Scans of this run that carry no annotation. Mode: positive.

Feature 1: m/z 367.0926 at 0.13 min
mz_values = [59.0621, 149.0235, 157.0080, 173.0763, 195.0340, 216.8992, 220.9629, 221.0101, 260.8928, 260.9298, 263.0068, 263.0250, 280.1024, 304.9216, 307.0212, 309.0370, 367.0932]
intensity_values = [62, 5, 4, 9, 5, 5, 7, 4, 5, 4, 4, 9, 14, 5, 4, 100, 78]

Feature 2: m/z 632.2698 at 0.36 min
mz_values = [273.1105, 299.0887, 299.1227, 300.1290, 315.1191, 425.1138, 513.1851, 514.1912, 572.2047, 598.1927, 614.2061, 615.2153]
intensity_values = [7, 23, 12, 11, 28, 7, 7, 11, 3, 6, 6, 100]

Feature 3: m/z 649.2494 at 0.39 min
mz_values = [112.8951, 114.8945, 136.9404, 138.9356, 218.9451, 231.1097, 234.9221, 255.1087, 270.8325, 272.8288, 283.1093, 292.8739, 294.8752, 296.8664, 299.1366, 300.1437, 300.9472, 301.1178, 308.8476, 316.9174, 427.1528, 448.8071, 452.8024, 531.2224, 550.7584, 550.7917, 571.2073, 649.2512]
intensity_values = [16, 10, 14, 6, 7, 9, 7, 6, 6, 9, 6, 22, 27, 5, 22, 5, 5, 17, 7, 10, 6, 6, 8, 7, 6, 17, 5, 100]

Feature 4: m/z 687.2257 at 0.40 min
mz_values = [112.8954, 114.8942, 136.9398, 218.9438, 234.9189, 236.9187, 268.8336, 276.8944, 292.8748, 294.8726, 308.8442, 310.8462, 316.9250, 332.8908, 334.8937, 390.8494, 392.8509, 392.9010, 465.1468, 483.1389, 488.8298, 490.8260, 506.8018, 569.1821, 587.2078, 588.7947, 627.2292, 669.1801]
intensity_values = [46, 24, 69, 36, 65, 38, 27, 24, 94, 90, 36, 96, 56, 39, 24, 19, 21, 21, 21, 38, 30, 94, 20, 21, 25, 100, 23, 18]

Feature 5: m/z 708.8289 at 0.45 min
mz_values = [136.9398, 176.8744, 218.9452, 234.9167, 316.9188, 332.8926, 332.9227, 414.8961, 428.9311, 430.8795, 512.8745, 528.8456, 610.7732, 610.8488, 626.8347, 708.8319]
intensity_values = [22, 4, 19, 66, 60, 63, 4, 46, 4, 10, 75, 9, 7, 100, 4, 42]

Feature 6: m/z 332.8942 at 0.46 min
mz_values = [136.9401, 234.9163, 332.8924]
intensity_values = [100, 80, 17]

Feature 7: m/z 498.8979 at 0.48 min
mz_values = [136.9396, 138.9386, 160.9041, 176.8721, 218.9390, 218.9525, 220.9379, 234.9170, 236.9090, 300.9416, 316.9190, 318.9097, 318.9269, 334.8884, 335.1815, 338.0259, 340.8767, 340.9011, 353.0323, 356.8425, 366.0121, 398.9139, 400.9036, 409.3174, 427.3327, 438.8613, 462.8898, 498.8928]
intensity_values = [60, 29, 28, 100, 10, 11, 17, 39, 12, 8, 24, 28, 36, 28, 12, 9, 47, 18, 12, 12, 22, 29, 13, 13, 20, 27, 10, 85]

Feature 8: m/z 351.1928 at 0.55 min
mz_values = [104.9892, 136.9391, 219.1758, 231.0491, 252.9109, 269.0298, 317.0606, 351.1946]
intensity_values = [2, 1, 5, 5, 4, 6, 13, 100]

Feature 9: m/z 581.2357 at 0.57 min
mz_values = [116.9676, 182.0854, 195.0367, 225.1111, 238.1086, 241.0974, 253.0896, 253.1027, 283.1074, 295.1088, 296.1240, 297.1247, 331.0367, 387.1748, 415.2103, 433.1418, 463.2126, 508.2270, 521.2064, 522.2274, 536.8990, 537.2359, 537.2612, 563.2368, 579.4811, 581.2393]
intensity_values = [3, 3, 22, 3, 2, 10, 3, 7, 45, 33, 2, 7, 2, 3, 3, 6, 16, 3, 3, 15, 3, 5, 4, 2, 9, 100]

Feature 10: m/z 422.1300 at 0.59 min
mz_values = [293.1984, 303.1888, 376.2576, 377.2619, 398.2387, 422.1297]
intensity_values = [6, 8, 15, 100, 4, 98]

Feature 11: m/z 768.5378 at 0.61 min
mz_values = [376.2589, 393.2856, 751.5115, 768.5352]
intensity_values = [100, 73, 15, 18]

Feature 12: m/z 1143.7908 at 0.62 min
mz_values = [376.2592, 393.2864, 751.5114, 768.5368, 1143.7870]
intensity_values = [56, 100, 31, 79, 19]

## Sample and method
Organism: Homo sapiens
Material: fasted plasma
Clinical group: bipolar disorder (type I)
Method: positive mode QTOF
Data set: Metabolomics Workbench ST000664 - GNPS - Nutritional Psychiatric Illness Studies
